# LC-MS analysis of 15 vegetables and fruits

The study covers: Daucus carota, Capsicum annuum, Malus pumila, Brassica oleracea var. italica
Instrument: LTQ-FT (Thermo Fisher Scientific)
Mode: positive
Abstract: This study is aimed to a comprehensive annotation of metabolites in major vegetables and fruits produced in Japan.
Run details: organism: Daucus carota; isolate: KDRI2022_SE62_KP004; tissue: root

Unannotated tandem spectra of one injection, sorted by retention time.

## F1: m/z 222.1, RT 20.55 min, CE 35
(113.0 8)|(152.0 3)|(169.0 9)|(186.8 100)|(204.0 12)|(204.8 14).

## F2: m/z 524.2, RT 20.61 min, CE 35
(165.0 15)|(181.9 100)|(343.9 3)|(361.8 2).

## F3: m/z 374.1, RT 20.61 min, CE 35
(136.1 5)|(165.0 11)|(182.0 100).

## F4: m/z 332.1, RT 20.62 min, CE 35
(108.0 3)|(135.9 2)|(151.9 6)|(170.0 9)|(314.1 100).

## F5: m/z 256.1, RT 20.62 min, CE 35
(85.9 3)|(96.9 13)|(98.9 11)|(113.9 26)|(154.9 100)|(209.9 3)|(212.1 3)|(228.1 2).

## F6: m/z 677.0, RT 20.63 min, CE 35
(386.1 54)|(406.2 29)|(496.1 100)|(525.9 20)|(631.0 78).

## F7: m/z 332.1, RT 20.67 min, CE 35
(107.9 2)|(152.0 8)|(170.0 8)|(314.1 100).

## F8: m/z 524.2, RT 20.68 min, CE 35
(165.0 15)|(166.0 9)|(182.0 100)|(183.1 79)|(289.0 2)|(344.1 4)|(396.1 3)|(426.9 4)|(510.4 3).

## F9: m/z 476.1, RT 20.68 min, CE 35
(144.9 3)|(162.9 98)|(337.2 3)|(355.0 100).

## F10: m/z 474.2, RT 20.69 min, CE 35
(162.6 8)|(170.7 10)|(172.2 7)|(195.0 40)|(231.1 14)|(239.9 80)|(258.6 8)|(274.4 38)|(275.1 25)|(280.8 7)|(282.1 100)|(289.2 7)|(292.0 12)|(294.0 55)|(309.3 6)|(311.2 26)|(312.1 25)|(324.4 10)|(325.0 13)|(347.1 16)|(356.4 13)|(392.3 15)|(394.3 8)|(418.2 10)|(428.0 36)|(429.1 12)|(437.9 5)|(438.9 10).

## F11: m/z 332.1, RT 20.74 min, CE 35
(107.9 3)|(152.0 7)|(170.0 9)|(314.1 100).

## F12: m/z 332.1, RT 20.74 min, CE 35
(152.0 3)|(153.0 4)|(169.9 3)|(171.0 5)|(315.1 100).

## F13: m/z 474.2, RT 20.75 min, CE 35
(144.7 8)|(163.0 3)|(184.0 5)|(194.1 9)|(195.0 13)|(218.6 3)|(235.9 6)|(240.1 51)|(254.1 3)|(256.8 7)|(258.7 4)|(273.8 12)|(282.2 100)|(289.1 3)|(292.1 8)|(293.7 6)|(294.4 7)|(311.3 6)|(311.9 32)|(324.7 5)|(341.3 3)|(345.1 3)|(359.2 2)|(366.0 7)|(411.1 3)|(430.0 5)|(456.1 27)|(457.1 6).

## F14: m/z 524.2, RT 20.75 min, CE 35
(164.9 14)|(166.0 12)|(182.0 100)|(183.0 71)|(343.8 2)|(361.9 4)|(363.1 3)|(426.9 4)|(460.0 5)|(507.0 6).

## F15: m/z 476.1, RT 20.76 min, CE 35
(144.9 2)|(162.9 100)|(337.1 3)|(355.0 92).

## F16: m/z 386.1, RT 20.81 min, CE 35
(135.9 6)|(147.0 3)|(164.9 14)|(182.0 100).

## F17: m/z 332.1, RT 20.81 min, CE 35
(151.9 3)|(152.9 4)|(170.0 3)|(171.0 5)|(315.1 100).

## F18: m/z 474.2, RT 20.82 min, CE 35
(144.7 5)|(150.0 3)|(158.4 7)|(162.6 3)|(178.1 6)|(195.0 31)|(236.2 8)|(240.0 54)|(247.3 5)|(248.1 3)|(258.7 8)|(273.9 13)|(275.1 8)|(282.1 100)|(288.2 3)|(288.9 9)|(294.0 61)|(306.9 11)|(311.8 58)|(325.0 39)|(342.8 5)|(352.6 3)|(369.0 5)|(412.9 9)|(428.0 2)|(440.3 11)|(456.1 38)|(457.0 3).

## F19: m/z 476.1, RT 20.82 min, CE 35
(145.0 5)|(162.9 100)|(337.1 4)|(354.9 95).

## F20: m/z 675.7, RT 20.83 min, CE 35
(374.3 50)|(471.0 22)|(479.9 15)|(493.2 37)|(494.8 72)|(512.8 69)|(546.1 100)|(657.9 50).

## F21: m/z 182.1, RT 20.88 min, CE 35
(135.9 25)|(164.9 100).

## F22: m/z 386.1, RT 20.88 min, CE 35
(136.0 6)|(147.0 2)|(164.9 15)|(182.0 100).

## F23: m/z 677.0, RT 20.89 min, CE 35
(351.0 16)|(458.9 32)|(477.6 49)|(515.2 64)|(547.2 99)|(571.9 28)|(602.9 100)|(632.4 84).

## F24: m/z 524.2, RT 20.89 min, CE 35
(165.0 18)|(165.9 12)|(182.0 100)|(182.9 77)|(332.9 2)|(362.6 7)|(406.8 3)|(479.6 3).

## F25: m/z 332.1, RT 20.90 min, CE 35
(151.9 3)|(153.0 4)|(170.0 4)|(171.0 5)|(314.3 9)|(315.1 100).

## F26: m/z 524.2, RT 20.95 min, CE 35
(165.0 14)|(181.9 100)|(361.7 2).

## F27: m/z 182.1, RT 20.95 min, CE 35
(136.0 25)|(165.0 100).

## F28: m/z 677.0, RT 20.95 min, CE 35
(320.8 14)|(423.5 43)|(453.0 21)|(495.5 79)|(496.3 85)|(514.3 40)|(542.9 100)|(544.9 44)|(546.1 31)|(568.9 28)|(579.1 46).

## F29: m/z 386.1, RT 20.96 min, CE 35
(122.9 2)|(135.9 6)|(147.0 2)|(165.0 17)|(182.0 100).

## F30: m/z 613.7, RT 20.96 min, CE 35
(247.1 11)|(270.7 11)|(287.2 20)|(297.2 23)|(351.2 100)|(355.1 73)|(356.3 30)|(389.5 29)|(424.1 7)|(432.1 14)|(450.4 17)|(451.0 10)|(465.4 28)|(466.3 8)|(479.1 5)|(482.1 18)|(483.0 25)|(484.1 39)|(515.1 62)|(552.8 24)|(566.8 35)|(595.2 49).

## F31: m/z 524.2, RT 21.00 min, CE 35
(164.9 12)|(181.9 100)|(361.8 3).

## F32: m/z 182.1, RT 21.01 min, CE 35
(135.9 26)|(164.9 100).

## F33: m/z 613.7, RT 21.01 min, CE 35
(269.1 12)|(350.3 40)|(355.3 81)|(356.2 60)|(358.2 19)|(381.1 38)|(409.3 49)|(429.9 36)|(432.1 30)|(455.3 100)|(463.3 31)|(467.5 48)|(479.0 26)|(481.8 48)|(484.3 99)|(485.3 95)|(515.2 43)|(539.0 36)|(552.7 12)|(554.2 30)|(567.3 29)|(595.2 29)|(597.4 12).

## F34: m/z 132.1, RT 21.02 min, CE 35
(85.9 100).

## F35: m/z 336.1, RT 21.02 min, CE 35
(132.0 100).

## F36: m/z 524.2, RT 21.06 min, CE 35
(165.0 15)|(181.9 100)|(343.9 2)|(362.1 2).

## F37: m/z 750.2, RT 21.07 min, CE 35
(558.1 74)|(569.2 100)|(618.9 39)|(652.2 12)|(731.6 30).

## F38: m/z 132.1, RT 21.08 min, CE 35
(85.9 100).

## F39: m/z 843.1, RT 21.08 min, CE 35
(476.9 44)|(661.8 100).

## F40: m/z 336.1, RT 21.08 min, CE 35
(132.0 100)|(318.0 2).

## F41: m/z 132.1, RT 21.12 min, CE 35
(85.9 100).

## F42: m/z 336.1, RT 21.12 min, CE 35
(132.0 100)|(318.2 4).

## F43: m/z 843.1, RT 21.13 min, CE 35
(598.9 15)|(639.0 18)|(650.9 100)|(662.0 52)|(678.1 46)|(744.9 45).

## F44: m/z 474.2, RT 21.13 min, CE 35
(145.0 13)|(162.0 17)|(182.3 20)|(238.9 27)|(239.9 55)|(241.2 21)|(260.0 38)|(271.3 24)|(282.1 33)|(283.2 79)|(290.0 31)|(294.3 100)|(295.1 38)|(311.9 16)|(313.0 88)|(316.8 22)|(324.8 25)|(325.7 56)|(333.3 19)|(343.0 27)|(343.9 73)|(370.3 30)|(371.1 27)|(384.1 63)|(388.4 13)|(429.3 29)|(444.7 21)|(457.1 81).

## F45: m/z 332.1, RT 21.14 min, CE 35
(108.0 2)|(135.9 2)|(152.0 7)|(170.0 9)|(314.1 100).

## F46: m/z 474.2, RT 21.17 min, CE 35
(144.9 4)|(162.7 6)|(194.9 13)|(199.0 3)|(217.0 6)|(236.0 13)|(240.0 36)|(258.1 3)|(259.2 6)|(282.0 54)|(289.0 23)|(293.8 100)|(294.5 3)|(307.9 5)|(311.3 26)|(312.0 73)|(324.8 20)|(343.1 3)|(353.0 4)|(355.2 5)|(390.3 5)|(396.0 5)|(400.3 3)|(416.8 6)|(428.1 7)|(438.1 5)|(456.0 14)|(457.0 8).

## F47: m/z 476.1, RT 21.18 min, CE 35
(145.0 6)|(162.9 100)|(337.1 3)|(355.0 88).

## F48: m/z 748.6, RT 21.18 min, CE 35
(409.0 39)|(487.1 100)|(496.3 90)|(565.8 53)|(658.9 41).

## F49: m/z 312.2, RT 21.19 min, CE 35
(132.0 100)|(265.4 3)|(271.0 4)|(284.0 3)|(294.2 23).

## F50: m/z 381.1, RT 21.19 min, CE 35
(116.9 3)|(131.9 5)|(172.9 4)|(200.9 10)|(219.0 18)|(247.0 2)|(249.0 100)|(250.0 10)|(303.8 2)|(308.2 5)|(335.0 2)|(363.0 14).

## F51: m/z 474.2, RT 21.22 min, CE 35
(145.0 6)|(162.8 18)|(194.1 5)|(195.1 17)|(202.0 3)|(217.2 9)|(240.0 51)|(266.4 5)|(276.6 4)|(282.0 75)|(288.9 24)|(290.3 13)|(292.0 4)|(293.3 18)|(294.0 70)|(306.8 9)|(308.2 5)|(311.8 100)|(312.4 4)|(313.1 3)|(324.9 26)|(343.0 10)|(412.0 4)|(413.8 9)|(455.9 19)|(456.6 8).
